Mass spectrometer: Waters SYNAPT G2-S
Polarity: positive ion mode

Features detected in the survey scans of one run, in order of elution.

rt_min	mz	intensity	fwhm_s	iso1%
12.94	605.548	4.1e2	33	-
12.94	118.066	4.0e2	56	-
12.94	192.138	3.9e2	92	-
12.94	338.342	3.8e2	16	-
12.94	827.705	3.5e2	39	-
12.94	782.687	3.2e2	67	-
12.94	840.676	3.2e2	43	-
12.94	304.300	3.2e2	36	-
12.94	214.254	3.2e2	31	-
12.94	163.075	3.1e2	28	-
12.94	774.659	3.0e2	87	-
12.94	826.691	3.0e2	52	-
12.94	152.082	2.9e2	20	-
12.94	207.099	2.1e2	20	-
12.94	825.716	2.1e2	28	-
12.99	599.502	7.7e2	104	-
12.99	810.715	7.1e2	95	63
12.99	787.640	6.7e2	43	-
12.99	495.437	4.2e2	31	-
12.99	220.113	4.2e2	95	-
12.99	283.226	3.9e2	28	-
12.99	262.180	2.5e2	51	-
12.99	206.191	1.8e2	31	-
13.07	603.532	1.6e3	120	-
13.07	247.167	1.1e3	33	-
13.07	591.496	9.8e2	79	-
13.07	354.284	9.7e2	163	33
13.07	712.641	7.8e2	72	62
13.07	741.684	5.4e2	48	-
13.07	830.720	5.4e2	146	-
13.07	822.714	4.8e2	67	-
13.07	175.098	4.3e2	223	-
13.07	848.730	4.0e2	123	-
13.07	619.523	3.6e2	87	-
13.07	722.641	2.6e2	48	-
13.07	299.184	2.5e2	16	-
13.07	279.156	2.4e2	103	-
13.13	165.114	1.3e3	45	-
13.13	618.511	7.1e2	24	-
13.13	576.504	6.1e2	71	-
13.13	521.456	4.9e2	52	-
13.13	153.114	3.4e2	35	-
13.13	265.140	2.4e2	90	-
13.19	261.109	1.5e3	126	-
13.19	829.685	1.5e3	92	-
13.19	335.125	1.4e3	23	-
13.19	301.141	1.0e3	24	-
13.19	245.099	8.2e2	28	-
13.19	185.115	6.5e2	51	-
13.19	182.190	4.6e2	136	-
13.19	839.682	4.2e2	20	-
13.19	547.471	4.0e2	80	-
13.19	291.157	3.0e2	33	-
13.27	827.672	1.6e3	87	38
13.27	809.658	1.3e3	12	-
13.27	148.087	1.1e3	239	-
13.27	785.660	1.1e3	12	-
13.27	439.149	1.1e3	12	-
13.27	243.120	9.6e2	64	-
13.27	421.230	9.2e2	23	-
13.27	751.656	8.5e2	15	-
13.27	387.136	7.1e2	23	-
13.27	811.675	6.8e2	28	-
13.27	414.270	6.8e2	23	-
13.32	761.601	1.7e3	17	-
13.32	369.351	1.6e3	28	-
13.32	815.637	1.5e3	21	-
13.32	121.040	9.5e2	13	-
13.32	189.114	8.5e2	72	-
13.32	290.075	5.9e2	33	-
13.47	108.962	1.7e3	24	-
13.47	109.969	1.0e3	20	-
13.47	133.064	8.6e2	28	-
13.54	100.932	5.3e2	33	-
13.60	154.990	3.9e2	24	-
13.66	792.537	1.1e3	20	-
13.66	839.708	9.7e2	40	-
13.66	792.868	5.5e2	16	-
13.66	160.964	5.4e2	43	-
13.66	104.009	4.1e2	40	-
13.74	426.257	1.7e3	28	64
13.74	754.987	1.1e3	13	-
13.74	284.508	7.6e2	20	63
13.74	456.074	6.9e2	36	-
13.74	455.875	6.8e2	28	-
13.80	386.903	1.5e3	21	81
13.80	464.481	1.3e3	21	-
13.80	492.618	9.7e2	16	82
13.80	341.407	9.7e2	28	-
13.80	179.990	9.5e2	32	-
13.80	464.680	6.0e2	25	-
13.80	219.897	5.2e2	36	-
13.80	375.850	4.5e2	16	-
13.80	568.005	3.8e2	28	-
13.88	464.281	1.4e3	32	-
13.88	456.276	1.0e3	23	-
13.88	188.938	8.5e2	23	-
13.88	158.004	4.6e2	23	-
13.88	197.910	4.5e2	36	-
13.88	385.838	4.5e2	24	-
13.88	101.940	4.0e2	41	-
13.88	201.956	3.2e2	41	-
13.93	158.962	1.2e3	60	-
13.93	357.840	1.1e3	41	-
13.93	201.887	8.3e2	40	-
13.93	172.977	7.6e2	51	-
13.93	192.921	5.2e2	23	-
13.93	185.928	4.9e2	28	-
13.93	392.814	3.8e2	20	-
13.93	152.923	3.5e2	43	-
13.93	445.802	3.3e2	36	-
13.93	189.945	2.7e2	39	-
14.01	237.935	6.7e2	59	-
14.01	168.918	2.9e2	28	-
14.01	149.927	2.8e2	39	-
14.07	307.860	9.5e2	44	-
14.07	310.935	3.7e2	15	-
14.13	347.814	2.3e2	36	-
14.13	172.862	1.7e2	39	-
14.21	247.890	7.3e2	55	-
14.21	275.888	2.3e2	55	-
14.21	106.992	1.7e2	23	-
14.26	301.074	3.7e2	32	-
14.26	213.889	1.9e2	32	-
14.26	387.839	1.8e2	24	-
14.34	288.917	4.8e2	47	-
14.34	363.864	2.9e2	55	-
14.34	392.818	2.1e2	31	-
14.40	370.214	2.5e2	39	-
14.40	385.847	2.2e2	24	-
14.40	224.912	1.5e2	24	-
14.47	271.908	2.2e2	20	-
14.53	170.977	1.9e2	20	-
14.53	149.956	1.0e2	24	-
14.59	308.862	2.2e2	39	-
